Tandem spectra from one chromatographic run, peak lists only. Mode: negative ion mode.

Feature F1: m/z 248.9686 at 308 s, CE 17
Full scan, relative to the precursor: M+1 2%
Ion m/z    intensity
145.004    33
164.072    13
190.983    23
202.985    30
210.011    32
230.987    6
248.968    1000

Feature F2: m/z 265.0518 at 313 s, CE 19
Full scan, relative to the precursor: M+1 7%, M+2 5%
Ion m/z    intensity
101.023    31
105.049    32
111.006    1000
112.008    63
135.025    24
189.066    25
190.991    28
204.986    23
207.085    27
214.986    24

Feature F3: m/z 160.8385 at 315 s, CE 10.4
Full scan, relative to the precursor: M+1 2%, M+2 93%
Ion m/z    intensity
118.027    1000
121.032    235
160.839    152

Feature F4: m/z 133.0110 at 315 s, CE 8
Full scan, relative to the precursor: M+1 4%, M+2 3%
Ion m/z    intensity
115.000    1000
115.999    329
116.999    284
133.011    937

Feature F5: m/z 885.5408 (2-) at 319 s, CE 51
Ion m/z    intensity
152.993    278
222.998    159
241.007    561
259.017    128
283.260    1000
284.263    217
303.227    749
304.232    208
305.241    135
419.253    125

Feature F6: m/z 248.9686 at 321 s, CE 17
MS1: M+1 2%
Ion m/z    intensity
104.993    37
134.043    21
161.019    30
166.971    24
175.003    15
191.072    18
217.978    14
230.014    14
230.988    32
248.968    1000

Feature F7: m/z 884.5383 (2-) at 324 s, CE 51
Ion m/z    intensity
152.993    351
222.997    196
241.008    819
283.260    1000
284.263    172
303.228    944
304.231    179
419.250    98
581.303    121
886.541    129

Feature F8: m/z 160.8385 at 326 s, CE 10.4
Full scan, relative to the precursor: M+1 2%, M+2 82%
Ion m/z    intensity
118.027    446
119.034    237
134.956    195
141.999    298
160.838    1000

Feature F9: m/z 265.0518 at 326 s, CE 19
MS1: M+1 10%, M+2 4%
Ion m/z    intensity
100.999    19
111.006    1000
112.010    119
129.015    53
130.006    25
162.042    15
178.991    17
225.987    31
226.988    16
265.052    26

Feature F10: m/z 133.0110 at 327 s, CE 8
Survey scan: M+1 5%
Ion m/z    intensity
114.998    239
133.008    1000

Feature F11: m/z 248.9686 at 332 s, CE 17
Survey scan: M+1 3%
Ion m/z    intensity
120.986    24
132.993    38
138.995    18
160.967    27
162.858    16
202.987    56
207.017    30
215.998    22
222.994    16
248.969    1000

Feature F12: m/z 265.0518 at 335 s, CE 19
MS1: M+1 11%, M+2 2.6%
Ion m/z    intensity
111.006    1000
112.011    110
112.035    18
113.008    30
117.014    23
126.991    18
136.998    20
178.000    25
180.981    23
222.055    27

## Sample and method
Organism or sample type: Homo sapiens
MS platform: Agilent 6550 QTOF
Sample: material: follicular fluid; method: HILIC negative mode; clinical group: unexplained infertility; sample source: Follicular fluid; fertility status: UI
Project: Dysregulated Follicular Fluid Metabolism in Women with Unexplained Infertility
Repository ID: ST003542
